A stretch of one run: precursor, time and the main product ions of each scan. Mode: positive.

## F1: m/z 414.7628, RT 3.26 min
80.0551 = 5
87.9946 = 6
89.0590 = 100
102.0514 = 6
102.0684 = 7
107.0727 = 6
111.0702 = 9
124.0826 = 6
131.0697 = 9
133.0843 = 54
155.0948 = 20
156.1053 = 11
162.0876 = 7
166.0902 = 17
175.0945 = 5
177.1123 = 40
188.1015 = 11
197.8552 = 6
199.1263 = 13
214.8912 = 5
221.1404 = 19
232.1294 = 8
239.1459 = 6
254.1418 = 8
265.1655 = 8
286.2040 = 6
406.2458 = 8
413.2053 = 18

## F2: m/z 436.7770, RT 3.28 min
80.0543 = 5
87.0465 = 5
89.0597 = 50
107.0677 = 7
133.0850 = 60
134.0868 = 5
144.0763 = 5
155.1033 = 8
166.0930 = 33
168.1029 = 5
177.1100 = 46
178.1099 = 8
188.1027 = 16
199.1258 = 16
199.1761 = 6
210.1178 = 14
217.1040 = 7
221.1458 = 19
222.1446 = 10
232.1213 = 6
243.1550 = 7
261.0066 = 6
283.1662 = 10
309.1957 = 6
319.9328 = 5
429.2674 = 12
433.6805 = 8
435.2180 = 100

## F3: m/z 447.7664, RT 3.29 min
78.9396 = 10
87.0456 = 20
89.0580 = 100
133.0842 = 94
144.0747 = 15
166.0906 = 50
177.1129 = 81
188.1035 = 69
199.1217 = 12
210.1180 = 43
221.1386 = 26
222.1421 = 24
232.1277 = 54
233.0722 = 11
243.1567 = 10
251.0782 = 10
254.1460 = 22
265.1639 = 11
276.1599 = 14
283.1756 = 18
307.1806 = 16
343.1067 = 10
417.2480 = 10
428.2607 = 27
428.3018 = 11
428.7704 = 24
439.2577 = 39
439.7470 = 15

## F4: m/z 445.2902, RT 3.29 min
89.0594 = 51
124.0799 = 21
133.0857 = 100
134.0936 = 27
144.0766 = 10
166.0598 = 10
166.0903 = 33
175.0929 = 14
177.1143 = 44
188.1033 = 51
221.1355 = 42
232.1309 = 19
243.1515 = 22
254.1437 = 29
265.1609 = 14
276.1619 = 10
296.9964 = 11
306.1547 = 11
331.6927 = 10
373.7236 = 9
397.2363 = 14
428.2596 = 38
428.7841 = 11
439.2537 = 43
439.7570 = 16
442.7129 = 15
443.2447 = 20
443.7340 = 27

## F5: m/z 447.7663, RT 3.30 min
80.0524 = 7
87.0412 = 5
89.0593 = 68
131.0755 = 6
133.0853 = 100
134.0907 = 12
144.0791 = 21
166.0884 = 29
167.0932 = 6
175.0961 = 7
177.1123 = 77
188.1023 = 22
210.1177 = 37
211.1228 = 7
230.1451 = 6
232.1301 = 29
243.1486 = 5
254.1408 = 23
265.1635 = 10
283.1763 = 5
298.1693 = 7
375.1976 = 6
428.0145 = 6
428.2642 = 12
436.7730 = 15
437.2639 = 5
439.2555 = 67
439.7570 = 38

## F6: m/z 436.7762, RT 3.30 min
80.0532 = 11
89.0605 = 100
124.0824 = 8
133.0845 = 75
134.0857 = 10
144.0773 = 23
146.0973 = 9
155.0953 = 10
156.0750 = 4
166.0874 = 9
177.1098 = 26
181.8412 = 7
188.0953 = 4
199.0957 = 5
199.1211 = 7
210.1172 = 4
210.9639 = 4
221.1395 = 32
243.1493 = 8
265.1653 = 8
276.1508 = 5
353.2159 = 5
406.2562 = 4
426.2283 = 4
428.2610 = 6
428.7634 = 9
430.2443 = 4
435.2216 = 25

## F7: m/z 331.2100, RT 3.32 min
157.0862 = 2
169.1172 = 1
171.0166 = 2
174.0686 = 2
180.9787 = 3
211.9644 = 2
217.0632 = 2
227.1936 = 2
231.0948 = 1
242.9650 = 2
243.0970 = 3
244.8830 = 2
252.0330 = 1
263.0565 = 2
271.1460 = 1
313.2065 = 2
321.1975 = 3
329.1635 = 3
329.1942 = 14
331.2090 = 100

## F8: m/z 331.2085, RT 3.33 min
95.0835 = 1
169.1605 = 2
176.1537 = 1
196.1378 = 1
209.0020 = 1
238.8413 = 1
255.1148 = 1
271.1548 = 1
282.1047 = 1
285.2397 = 1
310.9885 = 2
329.0180 = 2
329.1078 = 3
329.1928 = 12
331.2085 = 100

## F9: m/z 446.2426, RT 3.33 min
89.0584 = 100
102.0663 = 30
103.0381 = 37
113.0587 = 16
124.0815 = 15
133.0844 = 53
147.0959 = 11
151.0701 = 12
158.0575 = 13
166.0913 = 20
173.0823 = 25
177.1119 = 67
188.1014 = 24
199.1248 = 27
204.1312 = 11
217.1100 = 11
232.1304 = 32
250.1350 = 13
254.1374 = 12
261.1327 = 13
265.1615 = 14
298.1627 = 11
310.1889 = 16
353.2299 = 14
428.2708 = 19
431.2362 = 15
437.2524 = 14
439.2546 = 18

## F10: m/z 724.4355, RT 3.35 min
89.0526 = 9
133.0852 = 26
161.0631 = 10
171.0610 = 8
185.0797 = 7
205.1041 = 11
271.9114 = 7
319.1779 = 13
330.9183 = 8
339.1760 = 9
345.0458 = 7
451.1847 = 7
461.8433 = 10
499.1456 = 8
511.2863 = 8
530.0557 = 8
545.1396 = 7
584.6163 = 12
604.0271 = 8
605.3475 = 10
606.3517 = 7
621.1306 = 13
635.2849 = 7
683.3722 = 8
708.4072 = 8
710.4012 = 7
722.4351 = 8
724.4391 = 100

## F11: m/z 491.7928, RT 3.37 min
89.0595 = 80
90.0657 = 11
117.0893 = 16
131.0677 = 12
133.0333 = 15
133.0854 = 100
144.0764 = 25
155.1011 = 21
166.0894 = 23
177.1117 = 35
188.1030 = 27
189.0415 = 12
196.0954 = 12
210.1146 = 19
221.1404 = 39
232.1283 = 13
254.1410 = 19
275.1550 = 11
288.1830 = 12
327.2039 = 16
429.0013 = 12
459.2959 = 14
469.2492 = 13
483.2752 = 79
483.7726 = 29
484.2764 = 13
490.1291 = 11
491.7967 = 41

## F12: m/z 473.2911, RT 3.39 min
80.0526 = 11
87.0421 = 16
88.0433 = 5
89.0596 = 100
102.0667 = 16
103.0391 = 4
111.0733 = 10
124.0820 = 12
131.0721 = 9
133.0853 = 90
142.0925 = 4
145.0713 = 5
146.0919 = 5
146.1077 = 7
151.0652 = 6
155.0966 = 16
169.1081 = 5
175.0996 = 6
177.1115 = 48
178.1147 = 6
189.1053 = 4
199.1273 = 25
221.1370 = 54
229.1613 = 4
259.1617 = 4
263.1437 = 5
309.1905 = 9
471.7264 = 5

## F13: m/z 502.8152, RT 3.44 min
87.0428 = 18
89.0593 = 71
102.0682 = 22
103.0376 = 42
116.9672 = 10
124.0823 = 18
131.0702 = 10
133.0850 = 87
135.0211 = 12
175.0921 = 10
177.1120 = 100
188.1051 = 43
194.9892 = 10
199.1252 = 31
221.1376 = 49
224.1030 = 13
232.1020 = 10
243.1452 = 13
254.1397 = 17
265.1671 = 13
283.1806 = 13
309.1866 = 12
319.1478 = 10
366.8564 = 11
445.1537 = 12
467.4651 = 11
494.3021 = 14
501.2536 = 48

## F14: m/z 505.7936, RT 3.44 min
80.0533 = 14
87.0457 = 14
89.0592 = 78
90.0640 = 13
102.0688 = 27
111.0774 = 9
133.0851 = 100
152.9954 = 10
155.0970 = 8
164.1104 = 10
166.0890 = 29
177.1116 = 83
187.1496 = 11
188.1000 = 45
199.1257 = 33
210.1181 = 15
211.1183 = 9
221.1336 = 14
232.1272 = 25
243.1475 = 18
254.1382 = 17
265.1636 = 21
266.1644 = 15
309.1937 = 9
472.2867 = 8
477.9265 = 9
494.8030 = 12
503.8248 = 8

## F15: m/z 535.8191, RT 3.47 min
87.0426 = 23
89.0589 = 77
133.0849 = 100
144.0738 = 11
166.0903 = 20
177.1111 = 34
188.1028 = 38
199.1259 = 11
210.1146 = 34
221.1388 = 22
232.1283 = 17
233.1281 = 9
243.1518 = 9
252.1686 = 8
254.1395 = 13
265.1544 = 8
298.1697 = 14
320.1878 = 11
505.2982 = 14
516.3213 = 13
516.8159 = 11
524.8268 = 17
525.3352 = 28
527.3099 = 54
527.8036 = 22
528.3112 = 11
533.8530 = 10
535.8184 = 83

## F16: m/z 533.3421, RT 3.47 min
87.0415 = 11
89.0594 = 100
102.0689 = 26
105.1049 = 15
133.0833 = 95
134.0918 = 11
166.0892 = 16
175.0984 = 16
177.1140 = 54
195.0898 = 15
221.1378 = 16
232.1315 = 13
233.1222 = 11
239.1501 = 17
240.8701 = 11
254.1392 = 36
265.1643 = 26
276.1537 = 45
297.0333 = 15
384.2262 = 11
456.1527 = 12
469.2636 = 12
511.3275 = 11
516.8260 = 18
524.8355 = 32
525.3401 = 22
527.3007 = 47
533.3466 = 19

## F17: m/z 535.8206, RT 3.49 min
89.0593 = 100
90.0646 = 20
131.0662 = 13
133.0844 = 98
133.9762 = 9
146.0941 = 21
168.1078 = 16
177.1116 = 68
188.1075 = 17
194.9957 = 9
199.1260 = 27
202.9613 = 13
210.0935 = 15
210.1172 = 12
217.1128 = 10
221.1392 = 21
232.1290 = 19
239.1186 = 17
243.1526 = 11
254.1435 = 24
265.1608 = 36
283.1667 = 18
298.1689 = 16
305.1601 = 17
340.2181 = 11
524.6205 = 11
527.3022 = 26
535.8190 = 16

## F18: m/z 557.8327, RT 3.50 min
89.0588 = 94
117.0942 = 11
133.0859 = 94
134.0871 = 12
144.0751 = 19
166.0898 = 30
177.1108 = 51
178.1177 = 10
188.1035 = 40
210.1159 = 32
221.1358 = 18
232.1291 = 31
243.1478 = 10
254.1452 = 43
265.1667 = 20
276.1589 = 19
317.7114 = 11
538.3323 = 12
539.3315 = 12
546.8512 = 34
547.3380 = 30
547.8729 = 12
549.3205 = 92
549.8226 = 79
550.3141 = 10
555.3552 = 36
555.8594 = 12
557.8303 = 100

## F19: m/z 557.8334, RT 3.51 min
89.0581 = 71
111.0415 = 8
133.0862 = 100
144.0790 = 13
151.0740 = 8
155.1032 = 11
166.0923 = 32
177.1093 = 33
188.1031 = 11
210.1120 = 21
221.1439 = 26
232.1293 = 21
243.1500 = 16
265.1580 = 12
276.1580 = 16
278.9475 = 8
298.1697 = 20
364.2076 = 14
408.2410 = 7
539.3275 = 9
546.8424 = 10
547.3581 = 15
549.3187 = 55
549.8142 = 44
550.3258 = 13
555.3721 = 13
555.8620 = 26
557.8299 = 59

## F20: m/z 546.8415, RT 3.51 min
80.0539 = 16
89.0584 = 100
102.0684 = 22
117.0900 = 10
119.8408 = 11
124.0780 = 9
133.0856 = 80
144.0807 = 14
155.0970 = 39
166.0894 = 13
177.1133 = 49
178.1201 = 12
188.1032 = 16
199.1238 = 11
210.1146 = 18
221.1415 = 28
230.1545 = 22
243.1532 = 17
265.1644 = 12
276.1703 = 10
303.1187 = 10
327.2004 = 12
401.2135 = 11
479.2512 = 10
524.8386 = 9
538.3359 = 16
544.2529 = 9
545.2866 = 64

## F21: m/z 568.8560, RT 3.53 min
87.0425 = 24
89.0591 = 96
133.0647 = 11
133.0852 = 98
144.0751 = 23
155.0963 = 9
166.0907 = 29
177.0744 = 9
177.1119 = 70
178.1143 = 10
188.1030 = 23
199.1244 = 10
208.1400 = 9
210.1172 = 22
221.1366 = 34
222.1464 = 13
232.1217 = 12
243.1541 = 16
254.1414 = 10
274.1793 = 17
295.6927 = 10
298.1715 = 12
309.1855 = 14
397.2428 = 10
560.3219 = 11
565.7834 = 11
566.2746 = 10
567.3029 = 100

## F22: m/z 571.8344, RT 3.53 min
80.0544 = 10
89.0596 = 93
90.0613 = 8
91.0662 = 6
117.0890 = 7
129.0818 = 8
133.0846 = 100
134.0908 = 10
144.0775 = 9
155.1005 = 8
166.0893 = 9
175.0918 = 8
177.1124 = 63
188.1034 = 21
199.1266 = 19
210.1138 = 22
221.1379 = 41
230.1545 = 7
232.1306 = 15
254.1418 = 24
265.1676 = 8
276.1611 = 7
287.1790 = 11
298.1710 = 13
309.1916 = 9
320.1863 = 7
351.2002 = 7
571.8291 = 14

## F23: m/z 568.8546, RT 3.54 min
80.0532 = 14
87.0419 = 13
88.9143 = 7
89.0599 = 100
103.0339 = 7
133.0852 = 80
144.0789 = 24
155.0957 = 28
166.0888 = 31
175.0992 = 10
177.1128 = 68
185.0784 = 7
188.1010 = 22
209.1198 = 7
210.1179 = 26
219.1262 = 12
221.1381 = 44
222.1018 = 8
232.1319 = 11
243.1512 = 25
254.1389 = 9
295.6896 = 12
309.1911 = 18
416.2371 = 11
521.3508 = 7
560.3348 = 9
563.6306 = 9
567.3036 = 49

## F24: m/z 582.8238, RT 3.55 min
89.0574 = 38
103.0366 = 8
118.0010 = 6
133.0849 = 46
144.0792 = 21
166.0866 = 13
173.0876 = 7
177.1081 = 23
178.1112 = 6
188.0978 = 7
210.1194 = 20
232.1230 = 6
254.1448 = 13
261.1531 = 6
298.1761 = 5
320.1873 = 10
371.2435 = 7
403.1600 = 8
527.8109 = 6
571.3344 = 21
571.8358 = 19
572.3450 = 7
572.8421 = 6
579.8055 = 8
579.8514 = 28
580.3479 = 29
581.3029 = 9
582.8267 = 100

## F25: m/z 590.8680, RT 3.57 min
80.0550 = 17
87.0457 = 15
89.0589 = 60
102.0669 = 22
124.0811 = 12
131.0691 = 19
133.0851 = 100
134.0894 = 29
144.0793 = 22
161.1190 = 13
166.0906 = 43
175.0955 = 19
177.1101 = 70
188.1036 = 23
199.1274 = 14
221.1388 = 16
243.1505 = 29
254.1465 = 28
265.1690 = 18
295.6900 = 15
317.7056 = 19
320.1890 = 11
331.1675 = 16
354.2209 = 13
379.1248 = 12
587.8337 = 11
589.3190 = 58
590.8678 = 25

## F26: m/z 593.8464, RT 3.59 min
89.0580 = 67
90.0652 = 9
103.0412 = 16
117.0921 = 14
131.0713 = 9
133.0869 = 100
134.0895 = 19
144.0741 = 12
175.0960 = 12
177.1105 = 24
178.1242 = 7
196.0866 = 9
210.1168 = 17
221.1360 = 9
232.1293 = 7
241.1344 = 8
243.1588 = 8
255.1655 = 11
265.1665 = 10
281.0936 = 8
309.1860 = 11
397.2306 = 7
407.1723 = 9
439.2520 = 7
446.9948 = 7
582.3466 = 11
591.8730 = 8
592.3351 = 9

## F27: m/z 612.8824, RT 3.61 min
80.0543 = 11
89.0590 = 45
102.0670 = 15
131.0698 = 13
133.0867 = 100
146.0940 = 10
173.0774 = 12
177.1111 = 44
188.1009 = 13
210.1038 = 10
221.1377 = 34
232.1275 = 22
243.1510 = 40
265.1631 = 27
276.1585 = 15
309.1935 = 12
318.2119 = 14
344.1633 = 12
353.2182 = 10
355.2432 = 11
412.1260 = 14
492.2910 = 11
593.3350 = 12
602.2417 = 13
604.3743 = 15
605.1266 = 13
611.3243 = 48
612.8832 = 18

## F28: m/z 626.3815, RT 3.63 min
89.0587 = 10
102.0666 = 3
125.9912 = 2
133.0848 = 18
155.0992 = 3
177.1130 = 9
199.1212 = 5
221.1382 = 6
243.1538 = 3
245.9342 = 4
246.9196 = 2
247.9342 = 2
265.1628 = 4
269.9395 = 3
289.9410 = 3
331.9517 = 3
332.9532 = 2
393.9691 = 3
477.9890 = 2
540.0094 = 4
541.0107 = 7
558.0137 = 3
559.0146 = 3
622.0300 = 7
623.0326 = 100
623.8746 = 2
624.0320 = 32
624.3719 = 2

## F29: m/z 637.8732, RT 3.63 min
89.0589 = 57
133.0874 = 100
134.0900 = 13
144.0790 = 20
166.0893 = 25
177.1125 = 24
178.1180 = 11
187.0263 = 9
188.0990 = 9
199.1216 = 14
210.1160 = 25
221.1371 = 10
223.1242 = 10
232.1299 = 23
243.1538 = 36
244.1471 = 10
254.1414 = 37
267.1046 = 9
276.1540 = 10
283.1773 = 9
457.5554 = 9
506.1677 = 9
623.3596 = 10
626.8854 = 9
634.3376 = 20
634.3868 = 13
634.8907 = 20
637.8764 = 23

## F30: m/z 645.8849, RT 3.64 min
89.0592 = 39
90.0645 = 7
103.0369 = 8
124.0789 = 6
133.0851 = 73
134.0879 = 17
166.0913 = 6
177.1104 = 43
178.1143 = 10
188.1087 = 9
208.1294 = 7
210.1128 = 7
221.1407 = 21
240.1184 = 6
243.1601 = 9
276.1539 = 10
295.6937 = 7
397.2402 = 7
469.0359 = 6
554.5666 = 7
572.8315 = 8
634.8935 = 31
637.3823 = 17
637.8715 = 21
643.4128 = 30
643.9146 = 18
644.0090 = 33
645.8865 = 100

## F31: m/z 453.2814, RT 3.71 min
87.0462 = 9
89.0579 = 38
102.0699 = 38
112.0805 = 8
113.0580 = 13
118.0909 = 10
124.0806 = 10
131.0711 = 19
133.0844 = 42
134.0849 = 10
155.0989 = 12
175.0917 = 15
178.1093 = 9
178.1210 = 12
189.1126 = 9
197.1144 = 10
199.1225 = 25
215.1269 = 100
216.1293 = 12
260.1593 = 10
320.2334 = 11
333.1229 = 9
355.9550 = 10
391.2638 = 10
405.2115 = 9
415.8603 = 10
431.0241 = 9
435.2553 = 17

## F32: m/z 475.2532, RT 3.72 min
80.0528 = 2
89.0590 = 13
90.0619 = 2
102.0699 = 1
124.0805 = 5
129.0520 = 2
133.0852 = 13
133.9729 = 2
134.0901 = 2
144.0762 = 6
155.0979 = 3
166.0910 = 8
168.0598 = 2
177.1107 = 4
186.1218 = 2
188.1059 = 3
192.1070 = 2
197.1094 = 1
219.1255 = 2
232.1395 = 2
235.7935 = 2
247.1022 = 2
255.1375 = 2
309.1835 = 2
327.1750 = 3
401.1807 = 2
419.1418 = 2
475.2520 = 100

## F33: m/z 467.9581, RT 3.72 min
80.0551 = 10
89.0599 = 100
117.0897 = 14
124.0810 = 30
133.0857 = 93
142.0871 = 10
144.0765 = 15
155.1009 = 19
166.0850 = 14
177.1101 = 47
190.1206 = 9
197.1152 = 11
199.1267 = 37
210.1135 = 14
215.1259 = 46
221.1351 = 19
236.1544 = 8
254.1448 = 13
265.1679 = 14
300.1825 = 10
301.8474 = 9
303.1743 = 13
319.1915 = 9
391.2281 = 11
435.2599 = 31
452.7838 = 11
453.2671 = 14
459.2707 = 10

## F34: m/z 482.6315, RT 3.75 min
89.0584 = 75
90.0623 = 16
102.0661 = 52
103.0386 = 9
115.9631 = 11
124.0786 = 19
133.0847 = 100
144.0753 = 10
146.0926 = 26
155.0977 = 27
160.1037 = 10
166.2120 = 13
167.0951 = 11
175.0965 = 18
177.1116 = 67
185.1185 = 10
188.1058 = 22
199.1221 = 14
213.7955 = 10
215.1274 = 43
221.0304 = 10
221.1342 = 12
222.1369 = 16
256.8279 = 19
285.1552 = 10
300.0430 = 10
303.1453 = 16
434.1457 = 10

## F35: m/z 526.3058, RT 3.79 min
89.0595 = 100
122.0635 = 20
124.0531 = 29
133.0869 = 77
134.0890 = 28
144.0795 = 45
166.0898 = 59
168.1057 = 28
177.1120 = 83
188.1028 = 37
195.0828 = 19
210.1149 = 31
215.1267 = 66
221.1334 = 60
232.1289 = 22
235.7894 = 18
243.1521 = 52
254.1480 = 20
339.7168 = 32
404.8543 = 19
409.1442 = 19
517.6626 = 30
518.6254 = 34
519.3008 = 23
519.9877 = 18
520.6318 = 50
521.2995 = 38
523.2606 = 20

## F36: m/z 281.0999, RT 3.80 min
79.0566 = 52
97.0581 = 37
106.0797 = 42
127.0502 = 26
155.0172 = 25
158.9287 = 35
181.0460 = 54
199.0993 = 29
202.0131 = 43
204.9980 = 31
209.0803 = 40
209.0964 = 52
213.1143 = 37
221.0834 = 100
221.1240 = 28
222.0768 = 95
253.0391 = 29

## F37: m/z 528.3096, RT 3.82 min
89.0579 = 36
102.0672 = 23
124.0801 = 33
131.0660 = 11
133.0854 = 100
144.0771 = 24
146.0949 = 25
155.0978 = 29
159.8210 = 17
164.1144 = 13
175.1507 = 10
177.1100 = 47
178.1115 = 10
199.1224 = 16
215.1179 = 12
221.1407 = 41
232.1268 = 11
243.1534 = 16
255.7988 = 13
279.1577 = 10
291.1262 = 11
328.2007 = 11
335.1252 = 10
351.1577 = 11
444.0108 = 10
497.2949 = 10
499.4911 = 12
525.2946 = 13

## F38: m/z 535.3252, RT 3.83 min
80.0541 = 20
81.0566 = 10
87.0415 = 12
89.0585 = 100
102.0680 = 39
124.0798 = 13
133.0854 = 98
134.0919 = 14
146.0935 = 17
152.0596 = 11
155.0748 = 9
155.0928 = 25
166.0908 = 15
168.1068 = 15
174.0744 = 9
177.1106 = 73
178.1142 = 15
199.1221 = 19
221.1371 = 40
237.1423 = 12
266.9019 = 9
277.8064 = 9
309.1886 = 10
420.1301 = 9
477.2670 = 11
524.7222 = 10
532.9501 = 9
533.2820 = 29

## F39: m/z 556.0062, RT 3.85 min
80.0542 = 10
89.0600 = 65
124.0792 = 27
133.0854 = 100
144.0771 = 21
155.1027 = 17
173.0770 = 11
177.1127 = 59
188.1066 = 16
189.1093 = 14
197.1231 = 15
199.1257 = 19
206.7707 = 10
215.1279 = 70
219.1180 = 15
221.1391 = 26
243.1530 = 21
284.0752 = 12
297.8232 = 13
301.9789 = 15
347.2042 = 19
355.0981 = 11
391.2420 = 10
472.1947 = 10
523.3104 = 18
541.3455 = 11
548.3342 = 11
552.6107 = 11

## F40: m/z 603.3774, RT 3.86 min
89.0600 = 12
133.0913 = 6
164.1089 = 3
181.9637 = 2
197.1193 = 4
207.1258 = 2
215.1279 = 100
216.1297 = 6
217.1335 = 2
248.7917 = 3
259.1556 = 7
260.1572 = 3
303.1842 = 8
346.2070 = 2
347.2002 = 4
391.2304 = 7
419.2227 = 3
420.2333 = 3
479.2874 = 3
501.3838 = 2
519.5295 = 2
523.3032 = 3
567.3382 = 11
568.3448 = 7
585.3451 = 17
586.3540 = 8
587.6059 = 2
603.3792 = 9

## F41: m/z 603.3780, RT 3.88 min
87.0450 = 12
89.0564 = 10
125.0960 = 11
133.0859 = 13
140.9999 = 5
149.1014 = 6
177.1112 = 15
197.1158 = 7
215.1274 = 100
216.1309 = 9
241.1530 = 7
259.1523 = 34
303.1762 = 21
385.1023 = 5
421.6575 = 8
457.9016 = 7
501.7766 = 7
523.2782 = 6
567.3433 = 27
568.3486 = 9
585.3495 = 28
586.3586 = 5
587.3760 = 7
600.0142 = 15
601.3370 = 16
601.6713 = 11
601.7286 = 6
603.3696 = 30

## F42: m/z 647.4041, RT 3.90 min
87.0458 = 4
89.0589 = 7
107.0703 = 3
125.0945 = 5
133.0856 = 9
177.1044 = 4
215.1275 = 100
215.8434 = 3
216.1322 = 11
217.1329 = 5
259.1544 = 12
303.1762 = 7
304.1901 = 3
347.2115 = 5
463.2445 = 5
467.1424 = 3
611.3607 = 10
612.3604 = 4
613.3528 = 3
621.3295 = 3
629.3713 = 9
630.3882 = 3
631.3749 = 3
644.0053 = 5
644.3885 = 3
645.0125 = 5
645.6976 = 3
647.4032 = 28

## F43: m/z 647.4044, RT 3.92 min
89.0585 = 16
131.0967 = 6
133.0869 = 22
164.0860 = 6
177.1114 = 17
197.1232 = 6
214.0917 = 5
215.1269 = 100
216.1316 = 21
227.1428 = 4
259.1554 = 12
268.1122 = 5
297.1440 = 9
303.1829 = 11
329.1953 = 8
347.2209 = 5
359.8000 = 6
529.1318 = 5
565.3677 = 5
567.3310 = 8
583.9606 = 5
612.3817 = 7
629.3771 = 16
630.3658 = 13
644.0026 = 15
644.1693 = 5
645.0167 = 11
647.4108 = 35

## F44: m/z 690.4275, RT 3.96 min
87.0419 = 5
121.1037 = 5
133.0882 = 15
154.9864 = 4
155.0704 = 4
199.1405 = 5
215.1260 = 65
219.1249 = 5
229.0479 = 5
241.1462 = 7
259.1588 = 18
285.1608 = 10
303.1872 = 6
330.1898 = 5
445.1343 = 6
503.2951 = 8
571.1384 = 6
573.3712 = 7
655.4072 = 11
656.3955 = 6
669.4149 = 5
673.3884 = 8
674.4028 = 7
680.9827 = 5
687.2005 = 7
687.3271 = 6
688.0056 = 5
690.4194 = 100

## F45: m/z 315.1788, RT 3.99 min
128.9964 = 9
171.1110 = 5
214.1103 = 8
218.8654 = 7
264.0393 = 8
269.0723 = 9
270.2089 = 7
270.8953 = 7
295.0213 = 5
295.1382 = 10
313.2140 = 14
315.1800 = 100

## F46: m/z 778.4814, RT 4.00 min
89.0584 = 9
117.0701 = 5
134.0933 = 6
167.0713 = 5
172.1020 = 5
175.1554 = 8
177.1050 = 5
197.1134 = 8
215.1284 = 97
259.1601 = 15
296.1283 = 6
303.1736 = 7
309.6974 = 6
318.2035 = 5
333.0299 = 6
343.9427 = 5
347.2081 = 6
436.2797 = 5
448.9191 = 5
538.8341 = 6
619.2819 = 6
713.3750 = 5
761.4422 = 10
764.1025 = 6
774.4862 = 5
775.0026 = 5
776.3873 = 6
778.4857 = 100

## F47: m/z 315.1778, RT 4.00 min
129.0683 = 7
147.1227 = 10
180.0937 = 14
183.0188 = 8
191.1086 = 5
191.1566 = 9
193.0183 = 6
205.0373 = 7
210.0213 = 8
212.2032 = 9
219.0495 = 8
227.0606 = 6
253.1575 = 11
263.1790 = 10
266.8959 = 7
274.8915 = 9
309.9818 = 8
313.1572 = 6
315.1786 = 100

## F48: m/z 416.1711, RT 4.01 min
87.0446 = 4
117.0659 = 4
121.0649 = 3
128.0805 = 4
137.0579 = 4
150.0347 = 4
157.1070 = 4
178.0073 = 5
178.0324 = 100
178.0644 = 4
179.0375 = 10
180.0367 = 5
201.0732 = 4
211.1387 = 5
234.0587 = 4
241.0013 = 3
251.0707 = 3
287.1723 = 7
310.0875 = 10
312.1023 = 4
313.1055 = 6
370.1261 = 7
371.7312 = 4
373.1009 = 5
397.1704 = 3
401.9658 = 3
414.2789 = 5
416.1758 = 12

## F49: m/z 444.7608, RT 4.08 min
89.0549 = 27
117.0882 = 75
124.0767 = 43
141.0924 = 39
141.9649 = 32
164.1004 = 38
175.1297 = 66
215.1295 = 80
225.1124 = 34
233.1819 = 52
251.1805 = 29
259.0169 = 36
273.1518 = 52
295.1573 = 46
328.1901 = 39
355.2380 = 32
361.6970 = 31
382.0694 = 30
383.2148 = 34
384.2761 = 32
385.2122 = 27
387.2329 = 40
401.0699 = 27
416.2585 = 54
421.7701 = 27
425.3049 = 100
428.2463 = 27
429.0594 = 35

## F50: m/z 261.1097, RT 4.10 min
120.0559 = 90
214.9214 = 59
239.1012 = 100

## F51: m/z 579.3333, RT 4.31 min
99.9823 = 1
133.9721 = 2
143.1101 = 2
148.0603 = 2
148.0899 = 2
175.1009 = 2
177.1100 = 2
178.1185 = 2
191.1047 = 2
192.0404 = 2
199.0947 = 2
217.1209 = 2
250.9704 = 1
257.8772 = 1
348.3758 = 3
365.4341 = 2
368.1396 = 2
381.7019 = 2
388.6571 = 2
420.2054 = 2
512.0504 = 2
522.0590 = 2
539.2858 = 1
546.0880 = 1
558.9904 = 1
559.3518 = 1
563.3035 = 2
579.3353 = 100

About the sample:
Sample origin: Homo sapiens
MS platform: maXis
Study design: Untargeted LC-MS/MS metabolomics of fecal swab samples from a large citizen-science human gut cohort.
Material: feces
Extract: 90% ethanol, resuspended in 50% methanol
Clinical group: healthy
Project: AmericanGut3K dataset
MassIVE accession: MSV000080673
